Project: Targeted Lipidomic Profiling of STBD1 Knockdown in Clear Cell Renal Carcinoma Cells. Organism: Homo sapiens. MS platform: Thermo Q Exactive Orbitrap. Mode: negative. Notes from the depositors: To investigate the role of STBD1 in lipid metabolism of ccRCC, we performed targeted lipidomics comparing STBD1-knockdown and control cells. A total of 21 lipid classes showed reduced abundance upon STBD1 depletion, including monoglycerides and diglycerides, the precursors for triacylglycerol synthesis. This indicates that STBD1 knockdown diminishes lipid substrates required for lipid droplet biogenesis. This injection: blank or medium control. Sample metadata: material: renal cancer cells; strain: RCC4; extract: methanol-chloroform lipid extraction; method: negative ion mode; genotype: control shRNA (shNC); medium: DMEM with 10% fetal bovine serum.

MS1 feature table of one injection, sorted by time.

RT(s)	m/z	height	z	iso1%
1228	453.9411	2.9e4	-	-
1228	205.9880	2.7e4	-	-
1228	317.9661	2.4e4	-	-
1228	455.1023	2.1e4	-	-
1228	420.8418	1.9e4	-	-
1230	716.8423	9.9e4	-	-
1230	1132.8001	8.7e4	-	-
1230	402.8853	7.5e4	-	-
1230	1054.7821	6.6e4	-	-
1230	213.8256	5.7e4	-	-
1230	756.8272	5.5e4	-	-
1230	847.8138	5.4e4	-	-
1230	991.8097	5.3e4	-	-
1230	730.8177	5.0e4	-	-
1230	915.8010	4.9e4	-	-
1230	892.8011	4.4e4	1	46
1230	396.8915	4.2e4	-	-
1230	215.8244	3.9e4	-	-
1230	332.9223	3.7e4	-	-
1230	983.7877	3.6e4	-	-
1230	884.8125	2.9e4	-	-
1230	566.9022	2.9e4	-	-
1230	776.8145	2.7e4	-	-
1230	471.3331	2.2e4	-	-
1230	248.8456	1.9e4	-	-
1231	468.8972	1.1e5	-	-
1231	944.8104	1.0e5	-	-
1231	876.8224	9.9e4	1	37
1231	986.7949	9.2e4	-	-
1231	787.8469	8.9e4	-	-
1231	718.8562	8.4e4	1	64
1231	854.8315	8.0e4	1	77
1231	786.8434	7.8e4	-	-
1231	988.7926	5.6e4	1	38
1231	965.8035	5.4e4	-	-
1231	1122.7695	5.0e4	-	-
1231	400.9097	4.9e4	-	-
1231	1080.7831	4.2e4	-	-
1231	830.8356	3.9e4	-	-
1231	800.8475	3.6e4	-	-
1231	634.8897	3.6e4	-	-
1231	990.8050	3.5e4	-	-
1231	732.8149	3.4e4	-	-
1231	1051.7724	3.2e4	-	-
1231	1013.8101	2.8e4	-	-
1231	816.8266	2.6e4	-	-
1231	724.8409	2.4e4	-	-
1231	248.9557	2.2e4	-	-
1231	656.8564	2.1e4	-	-
1231	222.9693	2.0e4	-	-
1231	248.9521	1.5e4	-	-
1231	385.9525	1.4e4	-	-
1233	758.8675	9.7e4	-	-
1233	852.8206	7.5e4	-	-
1233	821.8410	7.4e4	-	-
1233	889.8283	4.3e4	-	-
1233	793.3629	4.0e4	-	-
1233	1268.7717	4.0e4	-	-
1233	762.8482	3.8e4	-	-
1233	957.8158	3.7e4	-	-
1233	766.8549	3.7e4	-	-
1233	715.8470	3.4e4	-	-
1233	725.3751	3.4e4	-	-
1233	1102.7807	3.4e4	-	-
1233	1033.7916	3.3e4	-	-
1233	1258.7448	3.0e4	-	-
1233	970.8185	3.0e4	-	-
1233	869.3408	2.9e4	-	-
1233	963.3307	2.9e4	-	-
1233	1058.7912	2.8e4	-	-
1233	886.8184	2.7e4	-	-
1233	789.8527	2.6e4	-	-
1233	895.3453	2.5e4	-	-
1235	582.8815	9.6e4	-	-
1235	894.8428	8.0e4	-	-
1235	826.8554	7.8e4	-	-
1235	1200.7873	7.5e4	-	-
1235	690.8796	6.3e4	-	-
1235	923.8223	6.0e4	-	-
1235	922.8176	5.2e4	-	-
1235	962.8309	5.0e4	-	-
1235	834.8415	3.9e4	-	-
1235	732.8605	2.9e4	-	-
1235	748.8378	2.8e4	-	-
1235	702.8762	2.5e4	-	-
1235	498.9141	2.5e4	-	-
1235	999.7996	2.5e4	-	-
1235	858.8093	1.9e4	-	-
1235	925.8274	1.9e4	-	-
1236	829.8316	4.8e4	-	-
1236	931.8133	4.5e4	-	-
1236	861.3514	4.1e4	-	-
1236	727.8503	3.6e4	-	-
1236	863.8248	3.1e4	-	-
1236	430.9270	2.9e4	-	-
1236	693.8564	2.6e4	-	-
1236	897.8193	2.4e4	1	62
1236	1096.7633	2.4e4	-	-
1236	694.8623	2.4e4	-	-
1236	908.7780	2.1e4	-	-
1236	941.7571	1.3e4	-	-
1238	1002.7778	9.8e4	1	35
1238	1070.7646	6.4e4	1	24
1238	1138.7503	4.4e4	-	-
1238	795.8367	3.4e4	-	-
1238	824.8149	3.2e4	-	-
1238	928.7739	3.2e4	-	-
1238	516.8383	3.0e4	-	-
1238	1206.7393	2.9e4	-	-
1238	610.8292	2.8e4	-	-
1238	474.8536	1.3e4	-	-
1239	254.9170	1.1e5	-	-
1239	390.8921	1.0e5	-	-
1239	322.9048	8.4e4	-	-
1239	788.7881	3.7e4	-	-
1239	856.7745	3.6e4	-	-
1239	532.8239	3.4e4	-	-
1239	720.8014	3.3e4	-	-
1239	814.7919	3.2e4	-	-
1239	584.8262	3.1e4	-	-
1239	950.7683	3.0e4	-	-
1239	746.8045	2.9e4	-	-
1239	652.8135	2.9e4	-	-
1239	924.7619	2.9e4	-	-
1239	724.8134	2.5e4	-	-
1239	448.8512	2.0e4	-	-
1239	996.7634	1.9e4	-	-
1239	588.8381	1.8e4	-	-
1239	396.8484	1.7e4	-	-
1239	800.8127	1.7e4	-	-
1241	238.8917	5.5e4	-	-
1241	872.7605	3.7e4	-	-
1241	804.7730	3.5e4	-	-
1241	882.7787	3.0e4	-	-
1241	678.8160	2.8e4	-	-
1241	656.8278	2.7e4	-	-
1241	600.8122	2.6e4	-	-
1241	940.7461	2.5e4	-	-
1241	844.8059	2.5e4	-	-
1241	328.8615	1.9e4	-	-
1241	464.8361	1.8e4	-	-
1241	684.8345	1.5e4	-	-
1241	380.8633	1.4e4	-	-
1241	785.7821	1.2e4	-	-
1241	649.8085	1.1e4	-	-
1243	260.8739	2.7e4	-	-
1243	792.8023	2.4e4	-	-
1243	860.7865	2.3e4	-	-
1243	752.8205	1.9e4	-	-
1243	1086.7424	1.5e4	-	-
1243	452.8628	1.2e4	-	-
1244	520.8508	1.4e4	-	-
1244	685.8383	1.1e4	-	-
1246	734.8305	1.5e4	-	-
1246	622.7925	1.2e4	-	-
1246	692.8560	1.1e4	-	-
1246	266.7413	1.1e4	-	-
1246	918.7476	1.1e4	-	-
1247	616.8472	1.7e4	-	-
1252	548.8591	1.5e4	-	-
1277	511.8538	1.0e4	-	-
1307	1265.9835	1.2e4	-	-
1308	361.1640	1.0e4	-	-
1317	384.8630	1.1e4	-	-
1324	662.8260	1.1e4	-	-
1339	1465.9704	1.1e4	-	-
1339	1265.9837	1.1e4	-	-
1346	283.2646	1.7e4	-	-
1349	746.8041	1.1e4	-	-
1357	241.1083	1.0e4	-	-
1370	698.8000	1.2e4	-	-
1372	706.8190	1.1e4	-	-
1373	560.8863	1.2e4	-	-
1378	638.8329	1.0e4	-	-
1379	1465.9731	1.2e4	-	-
1380	524.8500	1.1e4	-	-
1381	660.8259	1.2e4	-	-
1382	228.1604	1.1e4	-	-
1382	662.8264	1.1e4	-	-
1383	772.8013	1.1e4	-	-
1383	257.8194	1.1e4	-	-
1385	702.8116	1.1e4	-	-
1386	854.8320	1.1e4	-	-
1386	1265.9827	1.1e4	-	-
1396	495.8467	1.3e4	-	-
1401	740.7864	1.2e4	-	-
1401	1365.9778	1.1e4	-	-
1406	226.9660	1.6e4	-	-
1409	346.8720	3.4e4	-	-
1409	348.8698	2.8e4	-	-
1409	222.7910	1.8e4	-	-
1409	268.7397	1.3e4	-	-
1409	266.7409	1.3e4	-	-
1409	220.7926	2.2e4	-	-
1409	224.7900	2.0e4	-	-
1409	224.7627	1.4e4	-	-
1411	231.8710	1.1e4	-	-
1414	728.8122	1.0e4	-	-
1415	706.8195	1.1e4	-	-
1421	1465.9714	1.1e4	-	-
1430	672.8004	1.1e4	-	-
1431	255.1240	1.0e4	-	-
